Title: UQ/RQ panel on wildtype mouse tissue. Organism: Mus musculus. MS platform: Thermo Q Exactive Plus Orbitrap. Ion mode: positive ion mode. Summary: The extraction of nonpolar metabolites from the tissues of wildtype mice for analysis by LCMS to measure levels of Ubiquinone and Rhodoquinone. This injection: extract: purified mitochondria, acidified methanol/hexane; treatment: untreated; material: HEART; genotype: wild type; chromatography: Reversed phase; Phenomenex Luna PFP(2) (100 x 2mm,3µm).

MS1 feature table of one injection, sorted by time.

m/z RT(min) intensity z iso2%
911.561 0.02 1.5e4 - -
716.536 0.02 1.4e4 - -
814.532 0.03 2.5e4 - -
749.529 0.03 1.4e4 - -
907.627 0.04 1.4e4 - -
882.622 0.06 1.5e4 - -
814.554 0.06 2.3e4 - -
789.552 0.07 2.2e4 - -
703.570 0.08 1.5e4 - -
780.556 0.08 1.5e4 - -
764.514 0.11 2.0e4 - -
844.699 0.11 1.9e4 - -
844.673 0.11 1.9e4 - -
856.582 0.11 1.5e4 - -
911.559 0.11 1.5e4 1 -
789.550 0.12 2.1e4 - -
813.684 0.13 2.7e4 - -
703.575 0.13 1.5e4 - -
789.624 0.13 3.5e4 - -
814.531 0.14 2.8e4 - -
834.257 0.15 2.0e4 - -
820.600 0.15 1.7e4 1 -
789.647 0.16 3.9e4 - -
858.528 0.16 1.4e4 - -
789.623 0.17 3.5e4 - -
813.687 0.18 2.7e4 - -
814.531 0.18 2.5e4 - -
780.560 0.18 1.7e4 - -
814.554 0.20 2.2e4 - -
788.547 0.20 4.2e4 - -
902.750 0.22 1.4e4 - -
814.555 0.23 2.3e4 - -
789.623 0.24 4.0e4 - -
856.580 0.25 1.4e4 - -
788.547 0.26 4.2e4 - -
759.561 0.27 4.5e4 - -
785.580 0.27 2.2e4 - -
928.769 0.28 2.4e4 - -
911.555 0.28 1.9e4 - -
820.605 0.28 1.6e4 - -
731.599 0.29 1.4e4 - -
829.550 0.31 1.9e4 - -
907.612 0.32 1.8e4 - -
820.602 0.35 2.0e4 - -
928.764 0.36 1.9e4 - -
814.531 0.36 3.0e4 - -
752.531 0.36 1.5e4 - -
941.490 0.36 1.9e4 - -
789.647 0.38 3.5e4 - -
813.676 0.38 2.5e4 - -
844.700 0.38 1.8e4 - -
750.540 0.38 1.6e4 - -
785.583 0.40 2.4e4 - -
856.572 0.40 1.5e4 - -
665.464 0.41 1.6e4 - -
721.145 0.41 3.8e4 - -
846.619 0.41 2.3e4 - -
605.099 0.41 2.1e4 - -
844.666 0.41 1.7e4 - -
657.119 0.42 1.8e4 - -
733.173 0.42 1.6e4 - -
765.186 0.42 3.1e4 - -
834.258 0.42 2.7e4 - -
603.147 0.42 4.3e4 - -
923.207 0.42 2.0e4 - -
893.238 0.42 1.8e4 - -
735.162 0.42 1.6e4 - -
915.229 0.42 1.6e4 - -
823.116 0.42 1.5e4 - -
767.171 0.42 1.4e4 - -
731.173 0.43 5.8e4 1 -
837.181 0.43 3.9e4 1 -
635.181 0.43 3.8e4 - -
921.215 0.43 1.9e4 - -
913.228 0.43 1.7e4 - -
791.169 0.43 1.7e4 - -
694.423 0.43 1.4e4 2 -
869.275 0.43 5.7e4 1 -
777.125 0.43 3.3e4 - -
730.201 0.43 3.0e4 - -
866.321 0.43 3.0e4 - -
747.147 0.43 2.9e4 - -
773.172 0.43 2.1e4 - -
745.177 0.43 1.7e4 - -
715.206 0.43 6.3e4 - -
737.161 0.43 4.1e4 - -
829.552 0.43 2.9e4 - -
763.124 0.43 2.5e4 - -
909.243 0.43 1.6e4 - -
749.162 0.43 1.5e4 - -
775.124 0.43 5.6e4 - -
623.171 0.43 5.2e4 1 -
853.246 0.43 4.5e4 1 -
812.539 0.43 4.1e4 - -
751.179 0.43 4.1e4 - -
947.292 0.43 2.2e4 2 -
780.162 0.43 2.1e4 - -
672.409 0.43 1.6e4 2 -
606.692 0.44 2.5e4 - -
609.089 0.44 2.3e4 - -
846.628 0.44 2.0e4 - -
826.169 0.44 1.8e4 - -
606.372 0.44 1.6e4 2 -
650.398 0.44 1.5e4 2 -
876.771 0.44 4.3e4 2 -
734.157 0.44 3.1e4 - -
956.294 0.44 4.7e4 2 -
623.670 0.44 3.4e4 1 -
857.262 0.44 2.6e4 - -
963.301 0.44 1.8e4 2 -
887.260 0.44 1.7e4 - -
695.709 0.44 6.2e4 - -
964.286 0.44 4.7e4 2 -
792.254 0.44 4.5e4 - -
800.235 0.44 4.1e4 1 -
867.793 0.44 3.8e4 - -
873.260 0.44 3.5e4 - -
955.281 0.44 2.8e4 - -
636.187 0.44 2.2e4 - -
792.739 0.44 2.0e4 - -
835.257 0.44 1.6e4 - -
866.274 0.45 6.1e4 - -
776.241 0.45 5.4e4 2 -
767.230 0.45 2.8e4 2 -
693.201 0.45 2.2e4 - -
747.155 0.45 2.2e4 - -
891.772 0.45 2.1e4 - -
856.576 0.45 1.8e4 - -
708.493 0.45 1.8e4 - -
662.248 0.45 1.8e4 - -
628.380 0.45 1.6e4 - -
606.191 0.45 3.9e4 1 -
725.211 0.45 3.0e4 - -
886.261 0.45 2.8e4 - -
838.561 0.45 2.7e4 - -
620.173 0.45 2.6e4 - -
702.015 0.45 2.3e4 - -
702.066 0.45 2.0e4 - -
682.231 0.45 2.0e4 - -
752.179 0.45 1.8e4 - -
807.259 0.45 1.8e4 - -
604.156 0.45 1.5e4 - -
865.753 0.45 1.5e4 - -
860.325 0.45 4.4e4 - -
868.280 0.45 4.3e4 - -
866.789 0.45 2.8e4 - -
971.292 0.45 2.2e4 2 -
749.531 0.45 2.0e4 - -
645.243 0.45 2.0e4 - -
716.698 0.45 1.7e4 - -
612.181 0.45 4.4e4 - -
743.232 0.45 3.5e4 - -
694.182 0.45 2.9e4 - -
697.726 0.45 2.3e4 - -
686.705 0.45 2.1e4 - -
612.685 0.45 1.5e4 - -
841.565 0.46 2.9e4 - -
620.674 0.46 1.4e4 - -
702.716 0.46 1.5e4 - -
846.616 0.46 2.7e4 - -
725.523 0.46 1.9e4 - -
710.707 0.46 1.7e4 - -
783.236 0.46 2.6e4 - -
786.224 0.46 1.7e4 - -
907.600 0.46 1.5e4 - -
812.518 0.47 3.2e4 - -
702.525 0.47 2.6e4 - -
892.269 0.47 1.7e4 - -
757.559 0.47 1.5e4 - -
676.266 0.47 4.3e4 1 -
858.592 0.47 2.3e4 - -
778.555 0.47 1.9e4 - -
976.768 0.47 1.7e4 - -
828.678 0.47 1.6e4 - -
703.572 0.47 5.2e4 1 -
780.557 0.47 4.9e4 1 -
885.752 0.47 4.6e4 - -
731.604 0.47 4.5e4 - -
831.552 0.47 4.2e4 - -
941.790 0.47 4.1e4 1 -
848.621 0.47 3.4e4 1 -
749.518 0.47 3.0e4 - -
796.575 0.47 2.8e4 - -
856.694 0.47 2.0e4 - -
914.761 0.47 5.7e4 1 -
820.591 0.47 5.5e4 1 38
842.680 0.47 3.8e4 1 -
872.722 0.47 3.7e4 - -
747.577 0.47 3.6e4 - -
858.743 0.47 3.2e4 1 80
802.672 0.47 3.2e4 1 -
767.542 0.47 3.0e4 - -
892.666 0.47 2.8e4 - -
716.542 0.47 2.8e4 - -
860.767 0.47 2.8e4 - -
781.561 0.47 2.6e4 - -
829.709 0.47 2.5e4 - -
894.692 0.47 2.3e4 - -
764.519 0.47 2.3e4 - -
806.261 0.47 2.2e4 - -
600.472 0.47 1.7e4 - -
614.485 0.47 1.5e4 - -
621.436 0.47 1.4e4 - -
833.252 0.48 4.7e4 1 -
756.555 0.48 4.6e4 - -
978.787 0.48 4.2e4 1 -
772.591 0.48 3.5e4 - -
687.258 0.48 3.3e4 - -
898.736 0.48 3.0e4 1 -
722.506 0.48 3.0e4 1 -
830.690 0.48 2.7e4 1 -
848.319 0.48 2.7e4 - -
866.648 0.48 2.5e4 - -
990.357 0.48 2.4e4 - -
601.818 0.48 2.3e4 - -
861.323 0.48 2.3e4 - -
800.625 0.48 2.0e4 - -
665.458 0.48 1.8e4 - -
642.517 0.48 1.8e4 - -
764.621 0.48 1.8e4 - -
659.253 0.48 1.7e4 - -
616.464 0.48 1.5e4 - -
638.362 0.48 1.5e4 - -
773.606 0.48 1.5e4 - -
718.306 0.48 6.2e4 - -
651.533 0.48 6.1e4 1 24
952.772 0.48 6.1e4 1 -
851.264 0.48 5.3e4 1 -
706.535 0.48 4.5e4 1 -
750.539 0.48 4.4e4 1 60
940.774 0.48 4.2e4 - -
724.531 0.48 3.9e4 1 28
744.561 0.48 3.5e4 - -
827.289 0.48 3.5e4 - -
912.774 0.48 3.0e4 - -
748.532 0.48 2.9e4 - -
990.348 0.48 2.9e4 - -
801.690 0.48 2.8e4 - -
770.571 0.48 2.7e4 - -
720.565 0.48 2.4e4 - -
673.200 0.48 2.0e4 - -
772.877 0.48 1.8e4 - -
860.615 0.48 1.7e4 - -
745.574 0.48 1.7e4 - -
614.841 0.48 1.5e4 2 -
648.193 0.48 1.4e4 - -
696.439 0.48 5.9e4 1 -
630.210 0.48 4.3e4 - -
740.452 0.48 4.1e4 - -
700.266 0.48 3.3e4 - -
805.549 0.48 3.1e4 - -
876.752 0.48 2.8e4 - -
730.568 0.48 2.4e4 - -
857.260 0.48 2.3e4 1 -
771.886 0.48 2.2e4 - -
867.783 0.48 1.8e4 - -
893.674 0.48 1.8e4 - -
662.222 0.48 1.7e4 - -
741.472 0.48 1.6e4 - -
889.268 0.48 3.8e4 - -
856.559 0.48 3.6e4 - -
628.193 0.48 2.7e4 - -
787.196 0.48 2.7e4 - -
764.880 0.48 2.3e4 - -
976.778 0.48 1.7e4 - -
605.398 0.48 1.5e4 - -
600.829 0.49 4.5e4 2 -
726.208 0.49 4.2e4 2 -
718.719 0.49 3.1e4 - -
896.473 0.49 2.2e4 - -
881.266 0.49 2.1e4 - -
694.696 0.49 1.9e4 - -
702.714 0.49 1.8e4 - -
657.367 0.49 1.6e4 - -
668.143 0.49 1.5e4 - -
773.179 0.49 4.0e4 - -
706.214 0.49 2.6e4 - -
607.838 0.49 2.2e4 - -
789.162 0.49 2.1e4 - -
887.289 0.49 2.0e4 - -
630.691 0.49 1.5e4 2 -
736.257 0.49 5.3e4 - -
724.218 0.49 4.8e4 - -
638.182 0.49 3.3e4 2 -
627.191 0.49 2.6e4 - -
854.573 0.49 2.3e4 - -
804.549 0.49 6.3e4 - -
775.143 0.49 4.3e4 - -
777.128 0.49 2.4e4 - -
643.703 0.49 2.0e4 - -
922.723 0.49 1.6e4 - -
775.265 0.50 5.7e4 - -
856.571 0.50 5.6e4 1 -
927.310 0.50 5.4e4 - -
985.348 0.50 4.4e4 - -
645.242 0.50 4.3e4 1 -
741.722 0.50 2.8e4 - -
620.712 0.50 2.1e4 - -
671.116 0.50 6.1e4 - -
722.294 0.50 5.4e4 - -
698.278 0.50 5.2e4 - -
812.536 0.50 4.4e4 - -
655.144 0.50 4.0e4 - -
660.693 0.50 4.0e4 - -
673.119 0.50 3.8e4 - -
922.345 0.50 3.0e4 - -
763.251 0.50 2.5e4 - -
617.727 0.50 5.5e4 - -
778.286 0.50 5.1e4 - -
600.192 0.50 4.8e4 2 -
600.693 0.50 4.3e4 - -
758.247 0.50 4.1e4 - -
943.343 0.50 3.4e4 - -
959.389 0.51 6.1e4 - -
983.378 0.51 5.2e4 - -
745.268 0.51 4.8e4 - -
816.681 0.51 4.8e4 - -
865.311 0.51 4.6e4 - -
863.297 0.51 4.5e4 - -
905.327 0.51 4.2e4 - -
829.289 0.51 4.0e4 - -
730.286 0.51 3.9e4 - -
994.360 0.51 3.8e4 - -
776.223 0.51 3.8e4 - -
991.876 0.51 3.5e4 - -
877.850 0.51 5.9e4 - -
676.720 0.51 4.5e4 - -
823.786 0.51 4.1e4 - -
838.302 0.51 4.1e4 - -
849.839 0.51 3.9e4 - -
816.809 0.51 5.2e4 - -
893.367 0.51 5.1e4 2 -
974.864 0.51 4.6e4 - -
988.399 0.51 4.4e4 - -
620.434 0.51 2.4e4 - -
648.258 0.51 4.2e4 2 -
820.819 0.51 4.1e4 2 -
984.360 0.51 3.3e4 - -
618.134 0.51 2.8e4 - -
698.315 0.51 2.6e4 - -
676.225 0.52 5.4e4 - -
920.330 0.52 4.8e4 - -
913.321 0.52 4.0e4 2 -
622.216 0.52 5.1e4 2 -
637.338 0.52 4.8e4 - -
808.307 0.52 4.5e4 - -
609.735 0.52 3.4e4 - -
975.810 0.52 5.2e4 - -
974.955 0.52 5.1e4 - -
660.245 0.52 4.8e4 - -
625.717 0.52 4.6e4 - -
926.355 0.52 3.7e4 - -
777.214 0.52 3.7e4 - -
736.932 0.52 3.3e4 - -
761.264 0.52 4.6e4 - -
829.300 0.52 3.1e4 - -
604.539 0.52 2.2e4 - -
746.267 0.52 2.0e4 - -
949.342 0.52 2.0e4 - -
770.113 0.52 1.6e4 - -
857.829 0.53 5.6e4 - -
864.822 0.53 3.6e4 - -
926.749 0.53 3.2e4 - -
837.557 0.53 4.8e4 1 -
906.610 0.53 3.3e4 - -
610.182 0.53 2.7e4 - -
652.409 0.53 2.4e4 - -
709.205 0.53 2.0e4 - -
644.499 0.53 1.8e4 - -
767.544 0.53 1.8e4 - -
820.587 0.53 1.7e4 - -
812.540 0.53 4.0e4 - -
928.773 0.53 3.8e4 - -
840.562 0.53 3.3e4 - -
925.339 0.53 2.4e4 - -
830.563 0.53 2.3e4 - -
722.293 0.53 2.1e4 - -
870.695 0.53 1.8e4 - -
652.205 0.53 1.7e4 - -
888.569 0.53 5.8e4 1 -
674.744 0.53 5.1e4 - -
629.203 0.53 2.9e4 - -
795.201 0.53 2.7e4 - -
859.126 0.53 2.7e4 - -
829.175 0.53 2.5e4 - -
814.666 0.53 2.5e4 - -
689.220 0.53 2.3e4 - -
861.117 0.53 2.0e4 - -
880.593 0.53 1.6e4 - -
827.180 0.54 5.2e4 - -
823.143 0.54 4.8e4 1 38
657.235 0.54 3.7e4 - -
633.185 0.54 3.5e4 - -
805.270 0.54 3.4e4 - -
611.192 0.54 3.2e4 - -
643.215 0.54 2.6e4 - -
768.562 0.54 2.5e4 - -
691.182 0.54 2.2e4 - -
915.309 0.54 2.2e4 - -
698.277 0.54 1.9e4 - -
